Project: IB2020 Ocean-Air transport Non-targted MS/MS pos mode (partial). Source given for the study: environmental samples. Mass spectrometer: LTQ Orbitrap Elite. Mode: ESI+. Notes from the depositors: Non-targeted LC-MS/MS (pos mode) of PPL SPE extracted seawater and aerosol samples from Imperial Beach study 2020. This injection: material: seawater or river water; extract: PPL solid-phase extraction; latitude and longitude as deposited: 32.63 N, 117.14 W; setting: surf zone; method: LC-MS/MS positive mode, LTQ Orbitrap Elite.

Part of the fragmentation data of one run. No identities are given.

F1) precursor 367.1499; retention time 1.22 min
Major (above 15% of base peak): [144.0804 / 188.0698 / 202.0856 / 229.0964 / 230.0803 / 247.1068 / 258.1121 / 276.1221 / 332.1113 / 349.1053 / 349.1326 / 350.1227 / 367.1508]
Minor (below 15%): [130.0645 / 156.0804 / 160.0421 / 184.0751 / 189.0682 / 205.0977 / 254.0805 / 271.1056 / 284.0911 / 294.1325 / 296.0909 / 303.0976 / 314.1013 / 321.1080 / 331.1286]

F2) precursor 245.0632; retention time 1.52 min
Major (above 15% of base peak): [245.0626]
Minor (below 15%): [146.0806 / 187.0571 / 199.0878 / 199.1126 / 227.1050]

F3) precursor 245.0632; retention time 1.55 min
Major (above 15% of base peak): [245.0627]
Minor (below 15%): [146.0807 / 187.0572]

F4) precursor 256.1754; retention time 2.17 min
Major (above 15% of base peak): [59.0012 / 101.0588 / 138.0901 / 139.0506 / 154.0854 / 156.1008 / 164.1057 / 178.0847 / 182.0427 / 182.0802 / 182.1162 / 192.0632 / 196.0948 / 196.1313 / 210.0743 / 210.1103 / 210.1259 / 210.1471 / 220.0582 / 220.1316 / 224.0893 / 224.1261 / 228.0642 / 228.1009 / 238.0683 / 238.1030 / 238.1394 / 238.1796]

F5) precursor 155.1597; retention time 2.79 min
Major (above 15% of base peak): [91.0536 / 92.0599 / 121.0974 / 155.1584]

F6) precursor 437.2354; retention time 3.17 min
Major (above 15% of base peak): [437.2378]
Minor (below 15%): [377.1297 / 405.1248 / 405.1637 / 419.1390 / 419.1841 / 420.1661]

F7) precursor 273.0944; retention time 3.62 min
Major (above 15% of base peak): [273.0952 / 273.1295]

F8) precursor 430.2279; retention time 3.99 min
Major (above 15% of base peak): [317.1118 / 430.2236]
Minor (below 15%): [53.9553 / 60.0045 / 117.0535 / 135.1159 / 197.8954 / 222.0012]

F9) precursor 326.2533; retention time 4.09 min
Major (above 15% of base peak): [75.9641 / 76.9175 / 79.9470 / 95.9212 / 99.0447 / 109.9662 / 118.0214 / 128.0698 / 138.9344 / 170.1162 / 179.1047 / 189.2336 / 218.7747 / 220.0962 / 234.1108 / 237.0899 / 242.1673 / 266.1379 / 276.1218 / 294.0947 / 294.1299 / 296.9796 / 308.1483 / 308.1842]

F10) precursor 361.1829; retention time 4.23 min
Major (above 15% of base peak): [361.1462 / 361.1817]

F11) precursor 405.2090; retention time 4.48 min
Major (above 15% of base peak): [405.2086]
Minor (below 15%): [405.1707]

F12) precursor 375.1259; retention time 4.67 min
Major (above 15% of base peak): [375.1246]
Minor (below 15%): [303.1765]

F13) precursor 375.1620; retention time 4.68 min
Major (above 15% of base peak): [375.1235 / 375.1593 / 375.1963]
Minor (below 15%): [374.1967 / 374.2315 / 374.2674 / 375.2318]

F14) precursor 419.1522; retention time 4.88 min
Major (above 15% of base peak): [419.1479 / 419.1913]

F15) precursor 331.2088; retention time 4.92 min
Major (above 15% of base peak): [331.1718 / 331.2073]

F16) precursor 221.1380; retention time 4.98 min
Major (above 15% of base peak): [161.0703 / 187.0538 / 189.0652 / 201.0326 / 211.0536 / 215.0485 / 221.1340]
Minor (below 15%): [139.0534 / 143.0480 / 149.0384 / 153.0326 / 161.0952 / 163.0537 / 167.0488 / 173.0380 / 177.0323 / 185.0380 / 191.0484 / 193.0979 / 195.0436 / 196.0299 / 197.0379 / 206.1083 / 209.0386 / 209.0594 / 219.0428]

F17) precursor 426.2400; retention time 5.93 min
Major (above 15% of base peak): [408.2284]

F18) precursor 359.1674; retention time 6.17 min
Major (above 15% of base peak): [359.1666]
Minor (below 15%): [287.1825]

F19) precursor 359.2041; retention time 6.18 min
Major (above 15% of base peak): [359.1669 / 359.2030]

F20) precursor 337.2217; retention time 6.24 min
Major (above 15% of base peak): [277.1211]

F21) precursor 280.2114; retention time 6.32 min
Major (above 15% of base peak): [117.0549 / 128.0705 / 195.0917 / 196.0953 / 206.1192 / 220.0945 / 220.1364 / 234.1496 / 236.0254 / 248.0557 / 248.0902 / 248.1263 / 252.0994 / 260.0263 / 262.0878 / 262.1433 / 262.1793 / 264.0229]

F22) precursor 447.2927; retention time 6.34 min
Major (above 15% of base peak): [447.2044 / 447.2946]

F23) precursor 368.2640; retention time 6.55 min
Major (above 15% of base peak): [56.9402 / 96.9183 / 168.9236 / 359.9979]

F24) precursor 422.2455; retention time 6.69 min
Major (above 15% of base peak): [390.2184]
Minor (below 15%): [354.2416 / 386.2657 / 390.1472 / 407.9971 / 409.0017]

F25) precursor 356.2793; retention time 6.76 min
Major (above 15% of base peak): [356.2834]
Minor (below 15%): [58.0647 / 123.1162 / 140.1428 / 217.1434]

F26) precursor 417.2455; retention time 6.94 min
Major (above 15% of base peak): [417.2470]
Minor (below 15%): [345.2235 / 346.2264]

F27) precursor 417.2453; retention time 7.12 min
Major (above 15% of base peak): [417.2506]
Minor (below 15%): [415.0792 / 415.1653 / 415.2192 / 415.2681 / 415.3179 / 415.3683 / 415.4196 / 415.4677 / 415.6679 / 415.7177]

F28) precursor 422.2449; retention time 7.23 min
Major (above 15% of base peak): [390.2181 / 422.2406]
Minor (below 15%): [354.2403]

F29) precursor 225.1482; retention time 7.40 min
Major (above 15% of base peak): [225.1479]

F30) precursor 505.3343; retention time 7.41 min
Major (above 15% of base peak): [505.3325]
Minor (below 15%): [504.3214]

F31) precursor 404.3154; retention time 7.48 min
Major (above 15% of base peak): [355.2617 / 404.3178]
Minor (below 15%): [215.1783 / 309.2582 / 337.2517 / 369.2772 / 386.3030]

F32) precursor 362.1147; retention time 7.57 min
Major (above 15% of base peak): [338.0117]

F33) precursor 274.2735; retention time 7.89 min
Major (above 15% of base peak): [274.0770 / 274.2728]
Minor (below 15%): [273.0647 / 274.1270]

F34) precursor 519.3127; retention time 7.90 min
Major (above 15% of base peak): [519.3134]
Minor (below 15%): [100.0751 / 117.1020 / 365.0680 / 423.0768 / 424.0801 / 501.4373 / 503.9939]

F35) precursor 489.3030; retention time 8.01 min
Major (above 15% of base peak): [489.2982]

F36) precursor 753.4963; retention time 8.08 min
Major (above 15% of base peak): [753.4940]

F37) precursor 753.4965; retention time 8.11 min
Major (above 15% of base peak): [753.4937]

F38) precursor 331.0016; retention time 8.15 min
Major (above 15% of base peak): [98.9836 / 176.9883]
Minor (below 15%): [100.9878 / 116.9942 / 174.9913 / 313.1786]

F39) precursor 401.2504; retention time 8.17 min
Major (above 15% of base peak): [401.2112 / 401.2531]
Minor (below 15%): [400.1238]

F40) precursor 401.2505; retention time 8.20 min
Major (above 15% of base peak): [401.2501]
Minor (below 15%): [135.1168 / 143.1180 / 217.1038]

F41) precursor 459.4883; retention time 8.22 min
Major (above 15% of base peak): [51.0322]

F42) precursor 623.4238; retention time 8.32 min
Major (above 15% of base peak): [622.4192 / 623.4221]
Minor (below 15%): [623.5491]

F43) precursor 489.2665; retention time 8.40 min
Major (above 15% of base peak): [489.2651 / 489.3351]

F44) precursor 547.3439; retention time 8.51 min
Major (above 15% of base peak): [547.3432]

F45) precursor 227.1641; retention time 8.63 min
Major (above 15% of base peak): [209.1520]

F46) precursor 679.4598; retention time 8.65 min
Major (above 15% of base peak): [679.4587]

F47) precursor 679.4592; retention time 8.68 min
Major (above 15% of base peak): [679.4571]
Minor (below 15%): [679.5568 / 679.6010]

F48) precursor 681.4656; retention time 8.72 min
Major (above 15% of base peak): [680.4614 / 681.4642]
Minor (below 15%): [681.6093]

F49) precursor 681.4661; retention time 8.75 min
Major (above 15% of base peak): [680.4608 / 681.4639]

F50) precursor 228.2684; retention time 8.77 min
Major (above 15% of base peak): [228.2679]
Minor (below 15%): [227.0828 / 227.9991 / 228.0950 / 228.1399]

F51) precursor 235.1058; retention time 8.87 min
Major (above 15% of base peak): [111.0532 / 151.0387 / 235.1057]
Minor (below 15%): [152.0419]
